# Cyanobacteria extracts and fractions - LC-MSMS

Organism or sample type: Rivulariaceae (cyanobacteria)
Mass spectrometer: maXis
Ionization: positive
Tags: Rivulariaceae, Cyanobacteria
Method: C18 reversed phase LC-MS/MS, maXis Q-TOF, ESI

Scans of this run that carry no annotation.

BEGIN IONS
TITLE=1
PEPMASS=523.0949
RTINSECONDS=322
73.0097 10
147.0411 10
149.0200 22
167.0313 22
168.0375 5
207.0120 8
208.0122 5
223.0454 35
224.0473 7
225.0243 54
226.0273 12
236.1311 7
266.9818 5
281.0358 8
283.0165 6
284.9977 12
299.0486 19
326.9538 6
341.0103 10
342.9875 6
344.9673 18
345.9671 5
359.0191 22
360.0194 10
400.9782 56
401.9781 23
402.9694 22
403.9660 8
415.0288 8
416.0310 6
418.9891 100
419.9880 33
420.9865 24
489.0515 7
521.2665 7
521.3030 6
END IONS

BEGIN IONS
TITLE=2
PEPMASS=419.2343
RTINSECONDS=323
86.0623 1
119.0580 1
127.0081 2
130.9775 1
136.0334 1
148.9944 1
171.0397 2
176.9878 1
268.2857 1
290.9960 1
315.1880 1
399.2634 1
419.2335 100
END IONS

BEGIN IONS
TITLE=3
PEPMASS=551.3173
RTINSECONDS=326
89.0252 1
91.0212 1
142.0588 1
215.0717 2
216.0737 1
247.0763 1
249.0087 1
259.0986 1
331.7147 1
335.1150 1
359.2110 1
403.2347 2
404.2368 1
437.1779 1
437.2944 1
438.2112 1
439.1723 1
447.2769 1
448.2713 1
453.2243 1
465.1841 1
478.2301 1
489.2165 1
495.2468 1
509.2570 1
521.2496 2
523.2734 1
525.2457 3
526.2565 1
535.2697 1
537.2402 1
548.3751 1
548.4352 1
548.7870 1
549.3443 24
551.3167 100
END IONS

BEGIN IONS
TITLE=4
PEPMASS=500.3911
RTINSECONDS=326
142.0601 2
236.1326 100
237.1360 9
433.1887 4
434.2608 6
451.1943 3
482.3820 6
500.3915 46
END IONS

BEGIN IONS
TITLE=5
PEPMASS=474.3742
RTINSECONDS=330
84.0456 4
111.0607 2
116.0388 2
116.0748 2
129.0758 5
144.0741 11
145.0812 3
236.1326 100
237.1348 18
238.1364 2
265.2370 2
300.2729 2
305.1392 6
411.3509 15
412.3602 7
433.2674 2
446.0628 2
456.3647 17
457.3563 5
471.3766 4
472.3277 3
472.3926 9
474.3682 93
END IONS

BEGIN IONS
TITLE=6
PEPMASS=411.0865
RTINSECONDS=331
73.0104 1
84.9286 1
91.0228 1
102.0231 1
128.0412 1
148.9974 1
169.0286 1
203.0091 1
209.0108 1
223.0222 2
223.0440 2
224.0185 2
225.0288 3
226.0234 2
227.0224 3
228.0210 1
229.0229 1
232.0255 1
235.0455 1
253.0538 1
256.9130 1
261.0244 1
271.0681 1
283.0323 1
297.0512 1
299.0484 1
301.0456 3
302.0491 1
321.2710 1
329.1853 1
340.2469 1
353.1833 1
358.9668 1
408.2247 2
409.3658 1
411.0860 100
END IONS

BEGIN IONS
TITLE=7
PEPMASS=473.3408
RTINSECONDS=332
130.9550 3
148.9701 3
166.9813 2
188.9468 1
204.9819 7
205.9829 1
222.9958 9
224.9739 3
236.1322 7
241.0061 14
242.0086 3
243.0043 2
279.0076 9
280.0059 2
280.9974 1
297.0199 15
298.0208 3
299.0137 2
305.1459 2
315.0299 29
316.0321 7
317.0100 5
335.0232 1
411.0230 1
427.0537 26
428.0540 12
429.0504 9
430.0460 2
431.0356 1
445.0642 44
446.0642 19
447.0586 11
448.0605 3
449.0525 2
456.3604 2
473.3398 100
END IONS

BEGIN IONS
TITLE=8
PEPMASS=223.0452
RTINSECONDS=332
73.0104 5
132.9854 3
150.9992 7
162.9453 2
164.9608 2
169.0115 9
180.9591 3
189.0007 4
190.9801 79
191.9805 10
192.9759 6
194.9781 2
196.9551 5
207.0128 95
208.0132 12
208.9926 100
209.9926 14
210.9893 8
214.9684 3
END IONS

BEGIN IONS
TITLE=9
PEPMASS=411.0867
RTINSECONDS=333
73.0106 2
149.0196 3
167.0320 2
204.9831 1
205.9989 1
207.0121 4
209.0096 1
214.0145 5
215.0091 3
216.0057 2
222.9958 2
223.0202 21
224.0150 15
225.0235 16
226.0245 5
227.0221 5
232.0259 5
233.0206 3
241.0081 3
242.9875 1
279.0073 2
281.0374 2
297.0187 2
299.0487 4
300.0495 1
301.0494 2
315.0314 4
317.0221 2
322.9452 2
340.9565 2
358.9679 5
359.9697 1
371.0392 1
375.0052 2
376.9813 2
411.0864 100
END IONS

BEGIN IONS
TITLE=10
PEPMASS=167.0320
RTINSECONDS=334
73.0091 6
74.9900 7
84.9255 8
91.0242 6
93.0029 3
114.9732 7
124.0595 4
132.9864 47
133.9859 5
134.9856 3
149.0203 12
150.0174 3
150.9995 100
151.9989 10
152.9950 7
167.0312 3
END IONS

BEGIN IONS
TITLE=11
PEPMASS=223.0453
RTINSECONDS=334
73.0102 5
132.9861 3
150.9994 7
162.9457 2
164.9616 2
169.0124 9
180.9583 2
189.0014 5
190.9801 70
191.9810 10
192.9769 5
194.9751 2
196.9552 5
207.0129 81
208.0135 11
208.9924 100
209.9929 13
210.9898 8
214.9678 3
END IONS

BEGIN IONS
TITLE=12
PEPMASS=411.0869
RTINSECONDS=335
73.0112 2
166.9806 1
167.0317 2
204.9831 2
205.9974 2
207.0130 5
209.0092 2
214.0146 5
215.0117 2
216.0014 2
223.0205 25
224.0157 13
225.0241 15
226.0262 4
227.0226 6
232.0260 7
233.0210 4
241.0091 2
242.9893 1
279.0083 2
281.0405 2
283.0355 1
297.0217 3
299.0485 4
300.0496 2
301.0481 2
315.0302 5
317.0129 3
322.9447 2
340.9586 2
358.9666 5
359.9663 2
360.9651 1
375.0016 2
376.9853 2
411.0869 100
END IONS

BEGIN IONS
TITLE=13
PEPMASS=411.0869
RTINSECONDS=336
91.0236 1
130.9525 1
149.0195 1
204.9805 1
207.0148 2
208.0163 2
209.0083 2
214.0195 1
215.0054 1
223.0204 8
224.0141 8
224.0439 2
225.0257 6
226.0270 3
227.0214 5
228.0193 2
232.0306 2
279.0050 2
281.0395 1
283.0346 2
284.0368 1
298.0194 1
299.0477 1
301.0464 5
302.0489 1
315.0279 1
316.0327 1
322.9419 1
340.9596 2
341.2324 1
358.9796 1
371.0442 2
376.9792 1
408.2095 2
409.2140 4
411.0865 100
END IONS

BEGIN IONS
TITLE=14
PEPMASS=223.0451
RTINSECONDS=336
73.0107 2
132.9882 3
150.9989 10
154.9962 2
164.9611 2
169.0119 9
178.9789 2
189.0013 6
190.9799 69
191.9813 12
192.9774 5
194.9777 4
196.9548 4
207.0132 81
208.0133 13
208.9922 100
209.9945 15
210.9905 10
214.9671 4
END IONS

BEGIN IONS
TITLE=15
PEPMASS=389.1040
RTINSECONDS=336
149.0194 11
167.0321 11
169.0121 2
207.0131 26
208.0134 5
209.0089 3
223.0458 45
224.0464 7
225.0253 100
226.0259 18
227.0215 10
265.0060 3
266.9851 3
281.0377 15
282.0382 4
283.0194 6
284.9961 4
299.0493 35
300.0499 8
301.0478 5
END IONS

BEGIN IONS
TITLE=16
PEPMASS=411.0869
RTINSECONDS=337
73.0086 1
74.9897 2
100.0407 1
128.0425 1
147.0455 1
148.9692 1
149.0154 1
152.9946 1
166.0994 1
179.0586 1
198.0649 1
207.0128 2
214.0240 1
222.9926 2
223.0195 5
224.0166 4
225.0224 5
226.0337 3
227.0223 3
228.0241 2
229.0113 1
232.0301 1
279.1427 2
280.0072 1
299.0499 2
301.0464 3
302.0490 2
316.0340 2
337.1893 10
338.1852 2
339.1883 1
371.0498 1
376.9789 1
408.2192 3
409.2141 25
411.0867 100
END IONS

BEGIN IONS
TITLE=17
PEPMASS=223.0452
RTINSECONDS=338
73.0104 9
91.0242 6
118.9694 2
132.9852 3
136.9824 2
150.9997 6
151.9984 2
152.9782 2
162.9468 2
167.0310 2
169.0112 9
175.9562 3
176.9575 3
178.9446 2
180.9588 2
189.0049 4
190.9800 69
191.9792 11
192.9783 5
194.9764 5
196.9521 5
206.9593 2
207.0124 86
208.0134 9
208.9922 100
209.9927 15
210.9874 9
214.9686 4
END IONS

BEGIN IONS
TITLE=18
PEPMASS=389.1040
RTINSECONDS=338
149.0190 11
167.0321 10
207.0129 28
208.0142 5
209.0063 3
223.0457 46
224.0461 7
225.0254 100
226.0259 19
227.0212 10
265.0057 3
266.9850 4
281.0375 14
282.0385 4
283.0190 6
284.9974 4
299.0490 39
300.0496 8
301.0476 5
END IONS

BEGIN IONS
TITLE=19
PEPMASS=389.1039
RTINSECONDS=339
149.0197 11
167.0318 10
207.0128 25
208.0132 5
209.0063 2
223.0455 42
224.0461 7
225.0250 100
226.0256 17
227.0215 10
265.0052 3
266.9847 3
281.0374 15
282.0372 3
283.0180 6
284.9972 3
299.0493 35
300.0503 9
301.0486 5
END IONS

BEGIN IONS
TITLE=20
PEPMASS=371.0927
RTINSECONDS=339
73.0102 27
91.0226 14
149.0205 13
151.0000 4
152.0354 4
167.0321 7
169.0120 6
221.0469 4
226.9976 5
237.2036 4
250.9492 9
263.1140 4
266.9831 47
267.9849 8
268.9634 20
281.0376 13
283.0221 11
283.2477 42
284.0134 5
284.9963 100
285.9979 29
286.9966 12
299.0514 35
300.0506 13
301.0505 5
303.0018 5
304.0032 4
307.1054 4
310.2952 8
325.1221 6
343.1348 7
355.0557 10
END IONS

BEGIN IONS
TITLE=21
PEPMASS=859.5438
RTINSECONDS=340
270.0963 1
294.1691 1
342.0672 1
411.0926 2
441.2901 1
511.1190 1
550.2532 1
597.1257 1
774.8411 1
777.8455 1
808.8701 1
856.2192 2
857.2097 3
859.5446 100
END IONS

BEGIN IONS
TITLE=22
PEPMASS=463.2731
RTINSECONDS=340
89.0247 10
140.0457 6
149.0738 7
185.0705 7
207.0369 7
223.0462 7
224.0420 7
225.0240 17
266.9787 8
279.0012 9
281.0363 7
287.1351 8
295.1818 8
299.0512 23
315.0331 23
358.2032 6
366.3011 6
379.1563 6
389.3839 7
400.9841 9
404.9732 17
405.1566 7
419.4643 7
427.0519 33
428.0535 12
434.2861 7
445.0641 58
446.0661 16
447.0569 11
447.2740 6
460.2723 20
460.3951 100
460.7643 8
461.2818 25
461.3303 6
461.3965 70
END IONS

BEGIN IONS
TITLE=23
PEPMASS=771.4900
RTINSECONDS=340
194.9787 1
411.0880 1
445.0661 1
771.4900 100
END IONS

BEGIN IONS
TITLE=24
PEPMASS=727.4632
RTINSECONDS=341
411.0864 3
412.0895 1
413.0860 1
445.0663 1
727.4626 100
END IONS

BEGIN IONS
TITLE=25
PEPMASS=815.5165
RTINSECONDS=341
128.9251 1
149.0178 1
167.0341 1
203.0812 1
221.0677 1
224.0653 1
239.0771 2
284.9927 2
295.0880 2
299.0465 1
300.0494 1
355.0602 5
356.0660 2
359.0222 3
359.1987 1
361.0174 1
375.2393 3
415.0368 1
441.0747 1
591.4903 2
629.4008 1
640.8635 1
714.8521 1
722.9584 2
762.9467 1
799.5334 2
813.4698 1
815.5173 100
END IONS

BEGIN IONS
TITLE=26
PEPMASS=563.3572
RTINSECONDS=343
89.0258 1
124.0520 1
133.0601 2
144.0509 1
177.0888 1
188.0808 1
560.1332 1
560.3506 2
560.8500 1
561.1257 1
561.3599 2
563.3566 100
END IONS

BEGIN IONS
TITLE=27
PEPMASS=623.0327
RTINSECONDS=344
289.9300 7
290.9153 4
329.9477 4
331.9416 9
351.9516 7
353.9473 5
373.9550 4
393.9633 18
395.9584 4
413.9700 13
415.9656 12
455.9822 20
457.9806 5
475.9896 23
477.9856 35
540.0046 87
541.0069 10
558.0157 28
559.0160 4
623.0323 100
END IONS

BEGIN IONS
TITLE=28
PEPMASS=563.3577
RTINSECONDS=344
89.0257 1
133.0581 3
177.0905 1
289.1511 1
333.1788 1
375.1920 1
523.2352 1
539.2293 1
542.3199 1
560.1338 2
560.3524 1
560.8525 2
561.1238 2
561.3499 1
563.3576 100
END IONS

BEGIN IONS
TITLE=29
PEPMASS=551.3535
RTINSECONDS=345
85.0673 1
89.0260 2
124.0527 1
127.0068 1
133.0575 2
144.0500 1
155.0424 1
166.0670 1
177.0886 2
221.1216 1
287.1310 1
289.1464 1
333.1758 1
334.1887 1
375.1930 1
377.1987 1
385.2437 1
419.2180 1
445.0637 1
465.2440 1
548.3412 1
549.3281 1
551.3536 100
END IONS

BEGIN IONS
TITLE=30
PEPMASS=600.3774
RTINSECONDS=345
133.0583 1
144.0517 1
177.0901 1
563.3574 1
597.3704 2
597.8670 1
598.3755 1
600.3766 100
END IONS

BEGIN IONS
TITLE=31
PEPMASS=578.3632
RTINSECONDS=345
89.0264 1
133.0588 1
177.0896 1
575.3546 2
575.8554 1
576.3568 1
578.3630 100
END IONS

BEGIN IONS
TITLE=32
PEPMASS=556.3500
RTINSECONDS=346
89.0267 1
133.0588 2
144.0511 1
177.0900 1
553.3406 2
553.8407 2
554.3448 1
556.3490 100
END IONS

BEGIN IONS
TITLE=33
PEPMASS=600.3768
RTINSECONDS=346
133.0569 1
144.0504 1
333.1769 1
534.3337 1
534.9639 1
563.3545 2
563.8604 1
564.3615 1
597.3683 2
597.8666 1
598.3707 1
600.3765 100
END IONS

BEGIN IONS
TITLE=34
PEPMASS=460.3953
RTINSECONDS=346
131.0440 1
144.0757 2
162.0884 1
218.1189 1
236.1331 1
460.3952 100
END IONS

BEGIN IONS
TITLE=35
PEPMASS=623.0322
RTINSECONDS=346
331.9435 9
351.9504 5
353.9455 4
393.9630 16
413.9704 9
415.9655 11
455.9835 13
457.9785 5
475.9898 15
477.9848 28
478.9842 4
540.0040 82
541.0051 9
558.0149 26
559.0197 4
623.0317 100
END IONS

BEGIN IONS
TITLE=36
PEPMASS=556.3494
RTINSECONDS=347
133.0587 1
177.0904 1
333.1751 1
553.3418 2
553.8432 2
554.3427 1
556.3491 100
END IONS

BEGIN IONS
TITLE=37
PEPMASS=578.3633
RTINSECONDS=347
89.0252 1
133.0590 2
144.0529 1
177.0904 2
512.3212 1
518.9342 1
520.4773 1
534.9694 1
541.3432 3
541.8472 2
542.3430 1
575.3563 3
575.4089 2
575.8533 2
576.3621 2
576.4101 1
578.3630 100
END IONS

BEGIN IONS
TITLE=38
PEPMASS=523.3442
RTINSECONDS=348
87.0102 9
89.0263 70
97.0692 16
124.0516 8
133.0588 100
144.0500 39
149.0194 11
166.0662 24
177.0901 54
188.0802 13
221.1177 14
289.1490 38
331.1615 13
333.1778 92
334.1843 9
375.1930 20
377.2073 60
378.2117 15
385.2368 10
399.2620 16
419.2142 22
421.2309 10
463.2450 9
490.3051 18
520.3323 17
521.3120 18
523.3419 8
END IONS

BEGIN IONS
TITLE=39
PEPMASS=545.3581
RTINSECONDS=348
89.0262 16
133.0582 11
134.0607 4
144.0518 5
166.0669 8
177.0899 15
221.1221 3
243.1056 3
251.0624 3
277.0768 5
289.1473 10
333.1781 11
375.1827 5
377.2056 9
378.2144 3
411.0877 4
512.3232 40
512.8203 21
513.3239 7
520.3007 15
520.8071 7
541.3387 3
541.8478 46
542.3465 100
542.8484 33
543.2922 8
543.3527 15
543.8286 3
545.3657 16
END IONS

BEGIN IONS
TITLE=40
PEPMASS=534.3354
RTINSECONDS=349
89.0256 1
133.0599 1
531.3259 2
531.3845 1
531.8295 2
532.3341 1
532.3855 1
534.3354 100
END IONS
